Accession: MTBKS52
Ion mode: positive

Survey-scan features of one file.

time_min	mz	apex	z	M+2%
3.20	188.068	5.2e2	-	-
3.20	205.096	2.0e2	-	-
3.20	189.075	8.4e1	-	-
3.23	307.170	9.9e1	1	-
3.26	561.239	1.1e2	-	-
3.30	338.085	2.9e2	-	-
3.31	359.227	6.1e1	-	-
3.36	231.170	1.5e2	-	-
3.55	347.130	1.9e2	-	-
3.56	334.039	6.0e1	-	-
3.60	582.151	2.4e3	1	8
3.60	1161.292	3.0e2	1	25
3.60	603.133	1.6e2	-	-
3.60	607.600	6.8e1	-	-
3.61	580.137	1.6e2	-	-
3.61	563.136	1.4e2	1	-
3.61	613.138	1.0e2	1	-
3.61	579.129	9.6e1	-	-
3.61	1215.207	9.2e1	-	-
3.61	608.104	8.9e1	-	-
3.66	449.110	6.9e1	-	-
3.67	467.122	6.1e1	-	-
3.72	243.049	6.5e1	-	-
3.78	595.166	2.5e2	1	-
3.81	581.140	5.4e3	-	-
3.81	580.141	1.7e2	-	-
3.81	1214.199	7.2e1	1	-
3.81	579.139	7.1e1	-	-
3.82	613.145	1.0e2	-	-
3.84	727.204	9.4e1	-	-
3.86	563.138	1.9e2	1	-
3.86	603.130	1.9e2	1	-
3.86	613.138	1.5e2	-	-
3.86	582.152	2.3e3	1	7
3.86	1161.291	2.2e2	1	23
3.86	245.186	1.4e2	-	-
3.86	634.066	1.0e2	1	-
3.86	579.132	8.8e1	-	-
3.86	1183.258	7.1e1	-	-
3.87	634.057	8.1e1	-	-
3.89	566.155	2.5e3	1	5
3.89	547.141	2.3e2	-	-
3.89	587.134	1.6e2	-	-
3.92	612.165	3.7e3	1	-
3.92	449.106	3.4e2	1	-
3.92	1221.312	1.9e2	1	-
3.93	633.144	2.1e2	1	-
3.93	664.074	2.0e2	-	-
3.93	665.078	1.6e2	1	-
3.93	1274.223	1.3e2	1	-
3.93	609.141	1.3e2	-	-
3.95	515.138	8.4e1	1	-
3.97	757.214	7.8e1	1	-
3.97	422.161	6.7e1	-	-
3.98	291.174	8.4e1	-	-
4.00	595.163	5.7e2	1	10
4.00	726.014	7.7e1	1	-
4.01	337.049	1.3e3	-	-
4.01	338.057	2.8e2	-	-
4.01	355.065	2.1e2	-	-
4.02	435.974	6.9e1	-	-
4.03	353.054	6.1e1	-	-
4.03	652.805	9.9e1	2	-
4.06	587.134	1.9e2	1	-
4.06	547.139	1.4e2	-	-
4.08	565.149	3.7e3	1	13
4.08	727.205	1.4e2	1	-
4.08	340.070	5.3e2	-	-
4.08	341.081	1.6e2	-	-
4.08	730.046	1.5e2	-	-
4.08	437.989	9.8e1	-	-
4.08	434.015	6.7e1	-	-
4.12	449.098	2.3e3	-	-
4.12	448.098	1.0e2	-	-
4.12	431.098	8.4e1	-	-
4.12	471.089	6.6e1	-	-
4.13	450.110	6.2e2	-	-
4.15	618.066	8.5e1	-	-
4.16	566.155	3.0e3	1	6
4.16	547.143	3.4e2	1	-
4.16	587.135	2.4e2	1	-
4.16	1151.283	1.4e2	1	28
4.16	1129.306	1.1e2	-	-
4.16	1182.221	9.5e1	1	-
4.16	592.109	6.5e1	2	-
4.18	303.140	9.0e1	1	-
4.23	655.191	1.2e2	1	-
4.26	236.179	4.4e2	-	-
4.29	596.169	4.4e3	1	8
4.29	433.111	5.0e2	1	6
4.29	617.148	2.6e2	1	15
4.29	648.073	2.2e2	-	-
4.29	1242.234	1.9e2	1	-
4.29	649.083	1.9e2	1	31
4.29	1211.298	1.6e2	1	-
4.30	596.719	1.2e2	-	-
4.30	434.113	1.2e2	1	-
4.30	552.305	6.2e1	-	-
4.33	338.085	1.1e2	-	-
4.34	480.222	3.3e2	1	-
4.38	757.195	5.6e3	1	17
4.38	179.071	9.0e1	-	-
4.39	565.154	2.5e2	1	8
4.39	779.177	1.6e2	1	-
4.40	756.189	9.2e1	-	-
4.41	841.128	6.2e1	1	-
4.42	787.206	5.8e3	1	12
4.42	626.181	4.0e3	1	8
4.42	482.236	2.7e2	-	-
4.42	463.121	2.3e2	-	-
4.42	1302.255	9.6e1	1	-
4.42	1411.377	8.8e1	1	-
4.42	819.199	8.4e1	1	-
4.42	809.185	6.5e1	-	-
4.42	801.184	6.4e1	-	-
4.43	647.157	2.0e2	1	-
4.43	678.088	1.7e2	1	-
4.43	1271.332	6.3e1	-	-
4.44	579.164	7.0e1	-	-
4.46	480.220	2.7e2	1	-
4.51	482.236	1.7e2	1	-
4.51	801.225	7.6e1	-	-
4.53	683.147	1.9e2	-	-
4.56	433.110	5.3e2	1	-
4.58	757.196	1.2e2	1	-
4.63	347.166	2.3e2	-	-
4.64	339.068	1.7e2	-	-
4.65	520.195	7.1e1	-	-
4.66	757.196	5.0e2	1	-
4.66	503.188	3.7e2	1	6
4.66	593.149	1.1e2	-	-
4.66	341.136	8.2e1	-	-
4.66	323.127	7.9e1	-	-
4.68	787.205	1.6e2	1	20
4.68	147.043	2.5e2	-	-
4.69	331.155	6.3e1	-	-
4.72	463.121	5.2e2	1	7
4.74	450.109	6.8e1	-	-
4.75	655.181	9.4e1	-	-
4.77	321.060	1.0e2	-	-
4.85	823.201	1.5e2	-	-
4.85	147.044	9.3e1	-	-
4.85	802.226	3.5e3	1	10
4.86	741.198	6.6e3	1	11
4.86	795.130	8.2e1	1	-
4.86	177.054	7.5e1	-	-
4.87	493.129	8.4e2	1	-
4.87	331.077	8.1e2	1	4
4.88	772.214	4.9e3	1	8
4.88	775.699	6.5e1	-	-
4.89	793.193	2.1e2	-	-
4.89	825.135	1.3e2	-	-
4.89	794.182	1.0e2	-	-
4.91	655.186	3.1e2	1	-
4.92	301.069	1.1e2	-	-
4.94	463.119	7.2e1	-	-
4.96	515.154	9.3e1	1	-
4.98	182.189	8.8e1	-	-
4.99	347.077	9.2e1	1	-
4.99	671.176	8.8e1	-	-
5.04	639.188	1.4e3	1	10
5.04	569.315	6.2e1	-	-
5.07	609.182	1.3e2	-	-
5.09	347.076	8.1e1	-	-
5.10	577.152	5.6e2	1	9
5.12	447.180	8.2e1	-	-
5.12	741.199	9.3e2	1	-
5.12	625.175	4.8e2	1	10
5.12	351.070	8.1e1	-	-
5.14	595.162	1.0e2	1	-
5.16	801.224	1.9e2	-	-
5.17	771.211	6.9e2	1	14
5.17	802.213	6.8e1	1	-
5.18	639.190	1.2e2	1	-
5.18	113.965	6.1e1	-	-
5.23	353.085	3.3e2	-	-
5.26	859.185	1.2e2	1	-
5.29	1038.170	1.5e2	1	-
5.29	331.079	1.4e2	-	-
5.30	494.125	2.0e3	-	-
5.30	985.256	1.5e3	1	20
5.30	495.139	5.5e2	-	-
5.30	492.123	1.3e2	-	-
5.30	588.076	1.0e2	-	-
5.30	1531.316	6.4e1	-	-
5.31	496.136	9.9e1	-	-
5.33	463.119	5.0e2	1	-
5.36	191.142	6.0e1	-	-
5.50	744.206	1.1e2	-	-
5.50	831.231	3.7e2	-	-
5.52	493.129	5.6e2	1	-
5.52	745.197	2.0e2	1	11
5.52	331.080	6.2e1	-	-
5.53	759.208	7.7e1	1	-
5.54	689.205	5.2e2	1	-
5.54	719.215	3.8e2	1	-
5.56	715.194	8.1e1	-	-
5.57	801.219	8.4e1	1	-
5.64	719.207	7.1e1	-	-
5.64	468.236	7.1e1	-	-
5.65	719.219	8.8e1	-	-
5.65	659.199	8.4e1	1	-
5.67	801.220	4.4e2	1	17
5.69	567.173	6.4e1	-	-
5.72	739.193	6.3e1	-	-
5.72	689.205	5.4e2	1	13
5.73	579.131	8.0e1	-	-
5.74	158.963	1.1e2	1	-
5.75	771.214	1.1e2	-	-
5.78	411.040	2.3e2	1	-
5.82	579.137	7.9e1	-	-
5.83	468.234	6.4e1	-	-
5.84	557.163	1.2e2	1	-
5.86	113.964	6.5e1	-	-
6.05	699.191	1.4e2	1	-
6.07	659.198	6.1e1	-	-
6.15	689.207	8.4e1	1	-
6.41	761.226	7.6e2	1	11
6.41	557.161	3.2e2	1	-
6.41	796.258	1.1e2	1	-
6.41	802.218	8.8e1	-	-
6.60	130.967	6.5e1	-	-
6.82	158.962	1.4e2	-	-
6.87	128.952	6.0e1	-	-
7.08	331.077	7.6e2	1	5
7.11	527.154	2.6e2	1	-
7.15	257.191	7.1e1	-	-
7.16	351.208	1.2e3	-	-
7.16	710.366	1.1e3	-	-
7.16	275.193	9.9e2	-	-
7.16	711.370	8.2e2	1	41
7.16	293.207	7.4e2	1	-
7.16	352.217	3.0e2	-	-
7.16	679.436	2.2e2	-	-
7.16	364.131	2.2e2	1	-
7.16	715.372	1.4e2	1	34
7.16	505.352	1.3e2	-	-
7.16	149.132	1.3e2	-	-
7.16	266.061	1.1e2	-	-
7.16	385.150	9.2e1	-	-
7.16	159.118	8.4e1	-	-
7.16	603.422	8.0e1	1	-
7.16	621.443	7.8e1	-	-
7.16	708.374	7.1e1	-	-
7.16	1091.502	6.7e1	1	-
7.16	367.180	6.7e1	-	-
7.16	311.223	6.6e1	-	-
7.16	177.127	6.3e1	-	-
7.17	195.137	3.2e2	-	-
7.17	276.203	2.9e2	1	-
7.17	383.151	1.5e2	-	-
7.31	527.155	1.4e2	1	-
7.41	401.179	6.7e1	-	-
7.48	130.968	7.1e1	-	-
7.52	147.116	7.4e1	-	-
7.53	323.079	6.1e1	1	-
7.53	165.127	1.1e2	-	-
7.59	266.061	1.2e2	-	-
7.59	307.084	1.0e2	-	-
7.59	353.225	8.3e2	-	-
7.59	714.398	6.5e2	-	-
7.59	295.224	5.2e2	1	4
7.59	715.403	5.1e2	-	-
7.59	195.137	3.0e2	1	-
7.59	717.407	2.6e2	1	40
7.59	354.234	2.3e2	-	-
7.59	683.466	1.3e2	1	29
7.59	366.147	9.2e1	-	-
7.59	213.146	5.9e1	-	-
7.60	277.215	3.7e2	1	-
7.60	149.133	1.3e2	-	-
7.60	307.089	1.3e2	-	-
7.60	385.165	1.1e2	-	-
7.60	177.126	6.1e1	-	-
7.61	387.166	8.3e1	1	51
7.69	179.143	1.1e2	1	-
7.70	161.132	9.6e1	-	-
7.76	130.967	6.8e1	-	-
7.95	128.952	5.9e1	-	-
8.17	113.964	6.9e1	-	-
9.11	387.175	7.9e2	1	7
9.11	432.234	2.6e2	-	-
9.11	418.220	1.4e2	1	-
9.11	121.065	7.7e1	-	-
9.11	474.248	7.6e1	-	-
9.12	795.339	9.0e1	-	-
9.12	404.207	7.6e1	-	-
9.13	409.160	3.1e2	1	-
9.13	105.070	1.0e2	1	-
9.16	433.240	8.1e1	-	-
9.16	410.170	7.4e1	-	-
10.25	659.364	1.1e2	-	-
10.25	694.392	6.7e1	1	-
10.27	354.273	8.1e1	-	-
10.27	700.362	1.0e2	1	-
10.28	694.401	8.5e1	1	-
10.41	497.308	1.2e2	-	-
10.41	659.362	9.8e1	1	-
10.42	700.356	9.9e1	1	-
10.42	367.144	7.1e1	-	-
10.42	335.259	6.4e1	1	-
10.53	694.402	1.3e2	-	-
10.53	354.267	7.4e1	-	-
10.53	261.222	7.0e1	-	-
10.56	730.280	1.1e2	-	-
10.58	335.257	7.6e1	-	-
10.60	518.321	4.7e2	1	-
10.60	519.321	1.5e2	-	-
10.63	354.274	8.6e1	-	-
10.68	731.290	7.0e1	1	-
10.69	699.353	3.6e2	1	-
10.70	353.266	3.1e2	-	-
10.70	261.224	6.4e1	-	-
10.78	476.275	1.4e2	-	-
10.82	519.324	1.1e2	-	-
10.94	278.217	1.1e2	-	-
11.07	277.213	4.9e2	-	-
11.07	278.221	1.3e2	-	-
11.09	487.247	7.1e1	1	-
11.13	158.962	6.2e1	-	-
11.20	505.254	8.5e1	-	-
11.20	487.240	7.1e1	-	-
11.20	522.341	6.1e1	-	-
11.21	333.240	3.2e2	1	-
11.21	527.235	1.1e2	-	-
11.31	353.268	7.6e1	-	-
11.32	478.290	2.2e2	-	-
11.37	520.336	9.4e2	1	-
11.39	579.280	1.6e2	1	18
11.40	353.269	6.8e1	-	-
11.42	527.231	7.1e1	-	-
11.46	522.297	1.7e2	-	-
11.53	333.242	1.2e2	-	-
11.55	579.280	6.3e1	-	-
11.56	537.303	1.2e2	1	-
11.56	469.232	1.1e2	1	-
11.57	478.290	3.8e2	1	-
11.57	487.244	1.9e2	1	-
11.57	527.235	7.9e1	1	-
11.59	335.258	1.7e2	1	-
11.59	522.341	6.5e1	-	-
11.69	353.267	1.1e2	1	-
11.69	579.287	8.1e1	-	-
11.75	279.232	1.0e2	-	-
11.79	337.272	6.2e1	-	-
11.85	522.282	6.6e1	-	-
11.96	158.962	6.4e1	-	-
11.98	335.259	6.1e1	-	-
12.19	454.293	6.5e1	-	-
12.20	454.289	7.9e1	1	-
12.24	496.338	3.4e2	1	-
12.32	522.353	1.1e2	-	-
12.57	522.354	9.3e1	1	-
13.01	337.274	1.1e2	-	-
13.10	139.988	7.1e1	-	-
13.44	335.256	6.2e1	-	-
13.49	335.258	6.2e1	-	-
13.54	483.264	7.2e1	-	-
13.56	312.263	1.1e2	-	-
13.61	184.987	6.3e1	-	-
13.61	302.975	6.0e1	-	-
13.65	505.252	2.2e2	1	-
13.67	539.188	1.2e2	1	44
13.67	465.260	1.8e2	-	-
13.70	311.256	4.9e2	1	-
13.70	483.270	7.6e1	-	-
13.71	447.250	1.7e2	-	-
13.71	302.979	6.5e1	-	-
14.25	143.961	6.3e1	-	-
14.36	184.986	7.9e1	-	-
14.45	539.187	7.7e1	-	-
14.49	311.255	7.2e1	-	-
14.57	184.988	7.6e1	-	-
14.58	448.253	8.3e1	-	-
14.65	243.882	6.2e1	-	-
14.67	539.190	1.1e2	-	-
14.67	466.260	6.9e1	-	-
14.69	311.258	9.7e1	-	-
14.71	447.248	2.9e2	-	-
14.71	465.258	2.8e2	1	-
14.77	506.253	6.2e1	-	-
14.79	143.959	6.1e1	-	-
14.81	541.192	8.6e1	1	-
14.84	505.252	2.2e2	-	-
14.87	313.273	1.1e2	-	-
14.88	184.986	9.1e1	-	-
14.92	507.267	1.0e2	-	-
14.95	539.196	6.9e1	-	-
14.97	184.988	1.0e2	-	-
15.09	141.983	1.2e2	-	-
15.10	313.272	1.1e2	-	-
15.11	541.208	6.3e1	-	-
15.12	505.250	6.8e1	-	-
15.15	243.885	8.6e1	-	-
15.15	111.015	8.4e2	-	-
15.15	111.520	1.7e2	-	-
15.16	112.014	4.5e2	-	-
15.16	115.966	6.5e1	-	-
15.16	100.011	6.4e1	-	-
15.20	143.961	1.3e2	-	-
